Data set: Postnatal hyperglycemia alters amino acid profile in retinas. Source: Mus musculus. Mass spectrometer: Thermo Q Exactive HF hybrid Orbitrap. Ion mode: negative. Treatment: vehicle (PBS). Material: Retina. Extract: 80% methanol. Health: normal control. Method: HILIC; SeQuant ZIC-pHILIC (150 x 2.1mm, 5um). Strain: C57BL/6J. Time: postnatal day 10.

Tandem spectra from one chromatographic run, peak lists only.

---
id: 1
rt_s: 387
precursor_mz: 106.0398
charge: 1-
MZ: [64.0181,65.0134,69.9161,96.0895,106.0399]
ab: [1250,1385,181,206,10000]

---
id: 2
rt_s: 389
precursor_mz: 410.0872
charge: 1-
MZ: [79.9561,80.9637,106.9797,124.0057,166.0169,212.1242]
ab: [2474,338,352,232,10000,2435]

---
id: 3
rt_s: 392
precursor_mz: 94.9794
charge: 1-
MZ: [76.9688,94.9795]
ab: [10000,2688]

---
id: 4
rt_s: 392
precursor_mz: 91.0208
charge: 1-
MZ: [59.9661,74.9896,75.9609,91.0208]
ab: [1388,10000,651,1048]

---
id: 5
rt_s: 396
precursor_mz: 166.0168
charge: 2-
MZ: [58.0286,79.9562,80.9640,100.0394,102.0550,106.9797,124.0061,166.0170]
ab: [118,5137,463,158,190,1025,399,10000]

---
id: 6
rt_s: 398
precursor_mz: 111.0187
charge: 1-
MZ: [56.5687,67.3965,68.6579,80.5857,88.3873,111.0188]
ab: [185,140,147,166,140,10000]

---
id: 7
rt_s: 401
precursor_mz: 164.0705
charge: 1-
MZ: [72.0079,147.0441,164.0707]
ab: [2793,10000,5820]

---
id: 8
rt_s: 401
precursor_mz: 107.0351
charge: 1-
MZ: [65.0133,66.0086,107.0352]
ab: [10000,597,7715]

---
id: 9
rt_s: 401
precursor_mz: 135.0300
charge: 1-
MZ: [65.0133,66.0085,92.0242,135.0301]
ab: [1758,449,10000,8608]

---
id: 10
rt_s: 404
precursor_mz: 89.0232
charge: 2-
MZ: [57.6882,59.0126,59.8131,70.9577,89.0233,99.4168]
ab: [540,634,546,576,10000,616]

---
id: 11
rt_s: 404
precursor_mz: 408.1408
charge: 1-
MZ: [72.0078,82.0287,110.0235,111.0187,147.0447,152.0345,153.0302,164.0348,164.0706,186.9975,200.0556,212.1367,212.1619,243.0620]
ab: [268,473,1024,327,312,309,296,670,5259,219,1816,2747,493,10000]

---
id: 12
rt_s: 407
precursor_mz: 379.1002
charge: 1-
MZ: [65.0132,92.0242,135.0301,243.0623]
ab: [512,2444,10000,626]

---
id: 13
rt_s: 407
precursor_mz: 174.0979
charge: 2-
MZ: [50.1192,61.6247,75.0117,75.4363,84.3589,84.5659,101.1265,127.8856,131.3200,156.0745,161.0310,170.3713,174.0983,193.3417]
ab: [314,298,2927,303,286,324,284,281,278,10000,340,289,8145,298]

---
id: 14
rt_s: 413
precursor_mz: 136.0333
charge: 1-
MZ: [51.0326,65.0132,66.0090,66.0166,92.0242,93.0211,93.0275,134.0175,136.0345]
ab: [240,907,255,1003,3384,2416,9482,412,10000]

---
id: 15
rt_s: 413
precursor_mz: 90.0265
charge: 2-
MZ: [51.3091,64.9648,71.8648,77.7573,79.3036,88.3869,90.0266]
ab: [497,693,518,516,621,634,10000]

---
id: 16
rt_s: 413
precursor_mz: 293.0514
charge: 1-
MZ: [65.0133,92.0242,135.0301,293.0514]
ab: [425,2661,10000,412]

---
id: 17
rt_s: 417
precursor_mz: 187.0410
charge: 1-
MZ: [71.0127,115.0196,187.0412]
ab: [201,3552,10000]

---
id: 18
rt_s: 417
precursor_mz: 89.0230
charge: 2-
MZ: [65.1957,71.0127,87.0076,89.0232]
ab: [77,451,280,10000]

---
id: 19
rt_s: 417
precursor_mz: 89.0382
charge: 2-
MZ: [52.2555,56.6746,60.4696,69.8395,71.0127,72.9916,85.4606,87.0076]
ab: [1301,1522,1251,1399,10000,1598,1329,4747]

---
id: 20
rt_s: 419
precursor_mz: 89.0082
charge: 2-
MZ: [51.3087,53.4725,60.3408,60.5822,71.0125,81.3204,87.0077]
ab: [1791,1791,2217,1880,10000,1820,6841]

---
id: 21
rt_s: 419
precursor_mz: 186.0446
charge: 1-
MZ: [71.0128,86.9554,114.0233,121.0506,139.9950,186.0449]
ab: [251,118,3665,242,131,10000]

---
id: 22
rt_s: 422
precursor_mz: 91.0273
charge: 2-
MZ: [59.0126,59.9662,62.6769,74.9895,75.9610,91.0276,93.0002]
ab: [1350,1243,283,10000,792,3042,5615]

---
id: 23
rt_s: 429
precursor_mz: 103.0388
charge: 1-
MZ: [59.0127,73.0283,76.0410,103.0392]
ab: [958,10000,396,1396]

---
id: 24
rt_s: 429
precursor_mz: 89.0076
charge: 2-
MZ: [60.5393,62.6783,71.0125,79.0272,80.9236,87.0076,106.1830]
ab: [1676,1827,10000,1643,1482,5618,1718]

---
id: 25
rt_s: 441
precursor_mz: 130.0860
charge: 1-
MZ: [56.5669,57.5053,88.2980,95.7778,130.0862]
ab: [160,151,139,143,10000]

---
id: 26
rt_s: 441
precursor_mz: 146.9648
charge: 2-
MZ: [61.9872,115.3872,118.4362]
ab: [10000,201,216]

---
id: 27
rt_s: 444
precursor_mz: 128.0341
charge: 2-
MZ: [50.3909,52.5160,82.0286,119.5013,128.0342]
ab: [498,477,540,407,10000]

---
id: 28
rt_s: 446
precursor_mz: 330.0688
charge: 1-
MZ: [61.9871,216.0902]
ab: [10000,532]

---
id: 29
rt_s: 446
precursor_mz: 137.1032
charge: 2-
MZ: [79.2113,99.9264,105.2747,137.1034]
ab: [668,561,752,10000]

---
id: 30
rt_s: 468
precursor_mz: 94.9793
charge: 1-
MZ: [76.9688,94.9795]
ab: [10000,2607]

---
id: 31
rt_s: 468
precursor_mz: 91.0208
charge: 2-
MZ: [59.9661,61.0840,64.9214,69.8357,74.9896,75.9609,91.0207,93.0001]
ab: [1617,214,275,224,10000,621,732,5186]

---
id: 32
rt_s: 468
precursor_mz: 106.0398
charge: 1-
MZ: [57.6872,62.6796,64.0181,65.0133,70.1732,106.0399]
ab: [1407,1070,1202,2023,1136,10000]

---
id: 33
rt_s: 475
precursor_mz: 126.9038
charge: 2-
MZ: [121.4488,126.9039]
ab: [51,10000]

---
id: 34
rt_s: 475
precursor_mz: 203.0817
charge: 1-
MZ: [54.0307,72.0079,74.0235,87.0550,88.0623,116.0494,142.0652,159.0917,173.0556,186.0556,203.0819]
ab: [258,2678,2502,438,271,8052,2308,2979,524,280,10000]

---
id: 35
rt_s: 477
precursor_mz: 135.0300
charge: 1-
MZ: [65.0133,66.0084,92.0242,135.0299]
ab: [1652,795,10000,8730]

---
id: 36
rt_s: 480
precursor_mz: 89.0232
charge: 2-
MZ: [71.0126,89.0232,102.3600]
ab: [426,10000,345]

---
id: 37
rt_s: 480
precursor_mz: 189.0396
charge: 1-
MZ: [68.9969,73.0282,85.9997,99.0076,129.0182,174.0160,189.0396]
ab: [327,294,227,1913,10000,2325,2900]

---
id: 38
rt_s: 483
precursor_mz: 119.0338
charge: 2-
MZ: [55.0179,58.6238,101.0237,119.0335,136.9963]
ab: [2705,1785,3423,10000,2169]

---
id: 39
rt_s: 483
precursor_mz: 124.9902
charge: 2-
MZ: [79.9562,94.9797,106.9797,122.9747,124.9903]
ab: [7891,4158,1200,209,10000]

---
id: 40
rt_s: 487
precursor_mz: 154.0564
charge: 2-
MZ: [60.9529,96.7798,105.0496,136.7398,154.0566,157.1319]
ab: [6084,4277,6382,5171,10000,4900]

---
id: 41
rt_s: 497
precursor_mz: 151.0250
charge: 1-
MZ: [83.9452,108.0191,111.0810,126.0297,151.0251]
ab: [100,2693,97,235,10000]

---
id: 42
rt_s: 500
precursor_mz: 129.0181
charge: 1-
MZ: [51.6732,62.6774,63.1890,64.7665,67.0178,69.8363,71.0024,88.3838]
ab: [7388,7505,8633,8447,10000,7725,7363,7148]

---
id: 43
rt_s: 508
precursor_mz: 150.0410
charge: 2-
MZ: [66.0085,90.0084,107.0351,108.0193,126.0299,133.0144,150.0411]
ab: [2249,232,553,757,845,10000,5645]

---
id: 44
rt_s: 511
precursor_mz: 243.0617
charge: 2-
MZ: [109.0397,110.0239,110.0431,140.0341,153.0296,183.0403,214.6849,243.0618]
ab: [275,436,254,819,10000,1412,1072,1930]

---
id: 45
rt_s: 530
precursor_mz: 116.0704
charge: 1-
MZ: [64.9724,69.8334,69.8379,86.4724,116.0705]
ab: [1102,819,953,906,10000]

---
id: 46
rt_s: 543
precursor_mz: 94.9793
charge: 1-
MZ: [76.9688,94.9794]
ab: [10000,2615]

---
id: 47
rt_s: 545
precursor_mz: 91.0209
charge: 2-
MZ: [57.5100,59.9661,74.9896,75.9612,91.0210,93.0002]
ab: [260,1611,10000,399,895,5220]

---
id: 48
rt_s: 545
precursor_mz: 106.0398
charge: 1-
MZ: [54.8391,63.1025,64.0180,65.0134,76.3545,80.8659,94.6187,106.0398]
ab: [977,910,1226,1534,1055,1327,1020,10000]

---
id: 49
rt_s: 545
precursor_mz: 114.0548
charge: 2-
MZ: [62.7016,74.6907,80.6845,94.0725,100.7747,114.0550,125.5977]
ab: [412,400,426,398,446,10000,440]

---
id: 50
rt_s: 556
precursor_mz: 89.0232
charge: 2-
MZ: [50.3117,60.6693,67.7292,85.7431,89.0233,106.8523]
ab: [623,601,625,692,10000,599]

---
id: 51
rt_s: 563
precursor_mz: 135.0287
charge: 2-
MZ: [56.5684,59.0125,67.1570,69.8399,71.0126,72.9917,75.0075,76.5103,89.0227,94.0992,94.2748,117.0180,135.0286]
ab: [278,1082,281,292,469,1230,10000,268,432,254,267,610,3743]

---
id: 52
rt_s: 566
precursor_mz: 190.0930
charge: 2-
MZ: [51.0299,59.0603,69.8588,75.0116,84.5036,93.0429,93.6511,96.8098,99.0536,103.9275,127.0760,172.0694,190.0931]
ab: [221,255,254,1194,252,232,229,237,1672,228,2251,5186,10000]

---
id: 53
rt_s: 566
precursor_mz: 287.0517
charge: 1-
MZ: [111.0188,287.0508]
ab: [10000,222]

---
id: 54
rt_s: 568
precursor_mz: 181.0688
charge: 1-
MZ: [72.0078,73.0113,94.0370,119.0490,120.0525,164.0424,181.0692]
ab: [1266,327,936,484,2600,6079,10000]

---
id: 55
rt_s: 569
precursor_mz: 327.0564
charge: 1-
MZ: [59.0125,75.0075,135.0287,213.0998]
ab: [271,1761,10000,2957]

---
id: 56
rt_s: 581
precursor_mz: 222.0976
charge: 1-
MZ: [57.0333,59.0126,59.9841,60.9919,71.0125,73.0283,81.1122,83.0126,101.0232,130.0522,211.8622,215.2646]
ab: [1465,775,1255,10000,724,4863,449,533,8950,544,594,3848]

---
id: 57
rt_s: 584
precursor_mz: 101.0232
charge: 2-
MZ: [60.9918,66.5289,83.1796,95.6113,110.7726]
ab: [9482,10000,9312,9365,9238]

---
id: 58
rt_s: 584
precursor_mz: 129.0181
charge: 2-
MZ: [57.3470,64.3628,69.8620,99.3065,106.5722,109.3324]
ab: [7974,8027,9624,10000,8442,8105]

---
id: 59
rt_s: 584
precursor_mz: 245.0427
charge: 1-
MZ: [78.9578,96.9685,152.9949,171.0056,245.0429]
ab: [8257,491,5776,1835,10000]

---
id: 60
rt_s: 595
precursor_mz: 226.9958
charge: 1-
MZ: [57.0334,59.0126,71.0127,73.0280,85.0284,99.0075,111.0076,112.9869,129.0185,142.9980,173.0083,191.0180,215.1216,226.9961]
ab: [2177,1091,2852,765,2683,8433,6807,10000,5059,874,8115,1686,4426,2959]
